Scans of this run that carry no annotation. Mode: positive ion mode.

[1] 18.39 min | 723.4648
723.4658|0.779;572.4155|0.572;484.3634|0.410;
440.3382|0.203;310.2230|0.256;296.2071|0.156;
291.2324|0.611;266.1966|0.153;263.1644|0.155;
249.1488|0.211;247.2058|0.392;219.1377|0.314;
205.1223|0.241;193.1221|0.138;184.0734|0.734;
177.1122|0.278;175.1117|0.228;175.0967|0.184;
161.1174|0.238;161.0962|0.264;147.1019|0.152;
147.0804|0.187;133.0861|1.000;131.0705|0.275;
117.0912|0.376;116.0835|0.138;103.0756|0.189;
90.0188|0.423

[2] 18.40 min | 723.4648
714.7953|0.176;706.5593|0.393;705.5668|0.412;
660.5062|0.281;647.3843|0.167;632.5448|0.516;
616.5063|0.229;589.4589|0.229;575.4761|0.202;
572.5134|1.000;559.3865|0.247;544.4849|0.143;
528.4563|0.221;515.3724|0.353;484.4361|0.537;
471.3647|0.406;441.3977|0.204;440.3649|0.496;
428.3346|0.244;427.4058|0.245;396.3387|0.160;
384.3060|0.169;340.2476|0.416;310.2538|0.179;
296.2184|0.562;283.1910|0.158;252.1755|0.213;
239.1500|0.196

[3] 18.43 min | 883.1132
785.3632|0.035;765.8152|0.038;567.7380|0.038;
403.1108|0.033;236.1844|0.035;198.0020|0.029;
185.0784|0.049;184.0733|1.000;178.0320|0.118;
146.9810|0.038;133.0856|0.106;124.9998|0.074;
104.1071|0.037

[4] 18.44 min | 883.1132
866.7537|0.192;865.7816|1.000;864.5771|0.493;
851.5905|0.071;850.6515|0.069;847.4792|0.107;
846.6865|0.085;838.8303|0.091;833.7114|0.046;
832.6766|0.040;825.4012|0.041;824.4509|0.064;
823.6713|0.183;822.8215|0.088;821.6882|0.096;
811.7408|0.043;779.7162|0.041;777.5513|0.053;
776.7430|0.072;749.7401|0.039;742.6962|0.053;
698.6635|0.047;688.6014|0.070;645.4728|0.072;
644.6591|0.045;623.6262|0.056;559.9601|0.052;
354.2570|0.040

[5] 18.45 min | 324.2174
307.3084|1.000;306.3440|0.389;292.3391|0.025;
289.3471|0.066;279.2048|0.411;265.3140|0.071;
212.2543|0.025;185.2093|0.026

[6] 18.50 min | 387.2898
370.3315|0.268;369.3249|0.669;342.3185|0.219;
331.2628|1.000;329.2457|0.453;313.2995|0.257;
295.3230|0.378;271.2769|0.246;244.2416|0.382;
215.1540|0.261;203.1763|0.246;201.1369|0.287;
187.2029|0.358;183.1205|0.256;171.0782|0.307;
169.1228|0.232;163.1513|0.217;159.1518|0.213;
147.0818|0.225;145.0983|0.280;135.0539|0.245;
133.0522|0.250;131.0307|0.367;129.1390|0.247;
121.1235|0.214;119.0335|0.242;105.0452|0.294;
95.0827|0.308

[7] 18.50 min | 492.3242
449.1972|0.059;431.1919|0.030;363.1723|0.023;
351.2897|0.031;226.1242|0.021;221.0965|0.027;
205.1008|0.519;193.0495|0.052;185.0776|0.023;
184.0733|0.187;167.9930|0.048;133.0848|0.034;
105.0698|0.031;105.0336|1.000

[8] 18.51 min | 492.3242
484.0261|0.156;475.3617|1.000;474.4972|0.173;
449.3443|0.043;447.3809|0.039;436.3526|0.036;
431.2226|0.038;393.1771|0.022;351.3426|0.054;
326.1685|0.057;325.1816|0.318;205.0993|0.055

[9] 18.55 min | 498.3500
498.3462|0.275;480.3358|0.140;315.2804|0.029;
186.0778|0.310;185.0770|0.415;184.0734|1.000;
106.1109|0.021;105.1105|0.177;104.1072|0.514

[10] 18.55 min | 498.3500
480.4039|1.000;479.4131|0.314;478.4929|0.048;
186.0335|0.080;185.0562|0.106;184.0488|0.272;
105.1003|0.030;104.1056|0.075

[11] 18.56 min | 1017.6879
522.3552|0.056;496.3398|0.229;478.3293|0.042;
184.0734|1.000;104.1072|0.184

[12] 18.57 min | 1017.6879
958.7924|0.026;679.4824|0.075;625.5320|0.462;
536.4528|0.064;523.1404|0.037;522.4100|0.997;
510.4479|0.087;504.4213|0.105;496.4314|1.000;
478.4341|0.169

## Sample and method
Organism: Mus musculus; MERS coronavirus
Mass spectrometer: LTQ Orbitrap Velos
Preparation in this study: MPLEx chloroform/methanol extraction of lung homogenate; lipid (organic) phase analysed by LC-MS/MS on an LTQ Orbitrap Velos, positive mode, HSS T3 column.
Strain: C57BL/6J-hDPP4
Treatment: icMERS-CoV MA1 infection, 5x10^4 pfu
Dose: 5x10^4 pfu
Time: day 2
Method: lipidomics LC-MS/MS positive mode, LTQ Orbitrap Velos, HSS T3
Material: lung
Study: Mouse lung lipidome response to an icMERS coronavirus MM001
